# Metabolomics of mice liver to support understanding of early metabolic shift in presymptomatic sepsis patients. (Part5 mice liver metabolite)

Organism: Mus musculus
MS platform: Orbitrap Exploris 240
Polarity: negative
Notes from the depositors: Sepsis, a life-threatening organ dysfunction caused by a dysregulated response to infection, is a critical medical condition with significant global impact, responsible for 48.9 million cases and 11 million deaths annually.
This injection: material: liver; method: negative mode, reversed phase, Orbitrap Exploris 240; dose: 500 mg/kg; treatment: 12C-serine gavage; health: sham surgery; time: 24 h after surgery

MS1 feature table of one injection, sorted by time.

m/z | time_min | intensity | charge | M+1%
119.908 | 2.53 | 1.1e5 | - | -
101.934 | 2.53 | 7.4e4 | - | -
228.846 | 2.53 | 7.3e4 | - | -
210.879 | 2.53 | 7.2e4 | - | -
171.947 | 2.53 | 7.1e4 | - | -
285.853 | 2.53 | 5.5e4 | - | -
163.897 | 2.53 | 5.1e4 | - | -
230.843 | 2.53 | 4.9e4 | - | -
115.921 | 2.53 | 4.7e4 | - | -
130.936 | 2.53 | 4.6e4 | - | -
99.926 | 2.53 | 4.5e4 | - | -
157.863 | 2.54 | 4.5e4 | - | -
102.934 | 2.56 | 7.4e4 | - | -
133.907 | 2.59 | 1.0e5 | - | -
298.906 | 2.63 | 2.8e5 | 1 | 6
228.968 | 2.63 | 2.7e5 | 1 | 6
218.939 | 2.63 | 2.6e5 | - | -
345.966 | 2.63 | 2.1e5 | - | -
292.871 | 2.63 | 1.5e5 | - | -
309.989 | 2.63 | 1.5e5 | - | -
227.960 | 2.63 | 1.1e5 | - | -
256.894 | 2.63 | 1.1e5 | - | -
262.015 | 2.63 | 1.0e5 | - | -
244.963 | 2.63 | 8.7e4 | - | -
234.934 | 2.63 | 8.6e4 | - | -
220.936 | 2.63 | 8.4e4 | - | -
255.822 | 2.63 | 8.1e4 | - | -
208.910 | 2.63 | 7.7e4 | - | -
210.958 | 2.63 | 6.6e4 | - | -
244.004 | 2.63 | 6.3e4 | - | -
256.963 | 2.63 | 6.3e4 | - | -
210.907 | 2.63 | 6.0e4 | - | -
250.905 | 2.63 | 5.9e4 | - | -
381.943 | 2.63 | 5.7e4 | - | -
385.891 | 2.63 | 5.5e4 | - | -
260.934 | 2.63 | 5.3e4 | - | -
311.883 | 2.63 | 5.1e4 | - | -
347.963 | 2.63 | 5.0e4 | - | -
322.940 | 2.63 | 4.7e4 | - | -
313.880 | 2.63 | 3.9e4 | - | -
217.931 | 2.64 | 1.3e5 | - | -
257.819 | 2.64 | 8.3e4 | - | -
312.911 | 2.64 | 7.7e4 | - | -
290.010 | 2.64 | 7.3e4 | - | -
373.890 | 2.64 | 7.0e4 | - | -
275.907 | 2.64 | 6.7e4 | - | -
348.888 | 2.64 | 5.9e4 | - | -
253.908 | 2.64 | 5.8e4 | - | -
219.928 | 2.64 | 4.4e4 | - | -
330.917 | 2.64 | 4.1e4 | - | -
255.905 | 2.64 | 4.1e4 | - | -
350.885 | 2.64 | 3.8e4 | - | -
165.844 | 2.68 | 7.5e4 | - | -
283.856 | 2.68 | 6.8e4 | - | -
161.850 | 2.69 | 2.1e5 | - | -
238.875 | 2.69 | 1.4e5 | - | -
148.879 | 2.69 | 9.6e4 | - | -
265.890 | 2.69 | 9.0e4 | - | -
119.908 | 2.69 | 5.7e4 | - | -
171.879 | 2.69 | 4.8e4 | - | -
91.912 | 2.70 | 9.5e4 | - | -
102.949 | 2.71 | 2.8e5 | - | -
258.182 | 2.73 | 2.8e5 | 1 | 10
192.929 | 2.73 | 4.7e4 | - | -
143.884 | 2.74 | 9.1e4 | - | -
134.988 | 2.74 | 8.2e4 | - | -
102.934 | 2.76 | 7.6e4 | - | -
267.146 | 2.79 | 6.3e4 | - | -
466.792 | 2.82 | 3.9e4 | - | -
291.920 | 2.85 | 9.3e4 | - | -
136.863 | 2.86 | 1.2e5 | - | -
310.932 | 2.86 | 6.7e4 | - | -
365.942 | 2.86 | 6.0e4 | - | -
285.931 | 2.86 | 5.9e4 | - | -
320.961 | 2.86 | 4.0e4 | - | -
323.903 | 2.87 | 3.8e4 | - | -
173.926 | 2.89 | 1.5e5 | - | -
119.908 | 2.89 | 6.7e4 | - | -
101.934 | 2.89 | 5.0e4 | - | -
257.043 | 2.90 | 4.7e4 | - | -
145.941 | 2.92 | 5.6e4 | - | -
123.878 | 2.95 | 9.9e4 | - | -
226.901 | 2.95 | 7.9e4 | - | -
263.071 | 2.96 | 6.5e4 | - | -
148.919 | 2.99 | 5.3e4 | - | -
344.031 | 3.05 | 3.9e4 | - | -
463.793 | 3.07 | 5.3e4 | - | -
322.003 | 3.09 | 6.6e4 | - | -
332.031 | 3.09 | 6.3e4 | - | -
311.974 | 3.09 | 4.9e4 | - | -
263.866 | 3.09 | 3.7e4 | - | -
102.934 | 3.14 | 8.3e4 | - | -
317.937 | 3.17 | 8.5e4 | - | -
319.934 | 3.17 | 6.2e4 | - | -
327.966 | 3.17 | 5.1e4 | - | -
145.881 | 3.19 | 6.4e4 | - | -
169.907 | 3.21 | 6.9e4 | - | -
216.870 | 3.21 | 3.8e4 | - | -
126.874 | 3.22 | 3.9e4 | - | -
103.920 | 3.24 | 5.0e4 | - | -
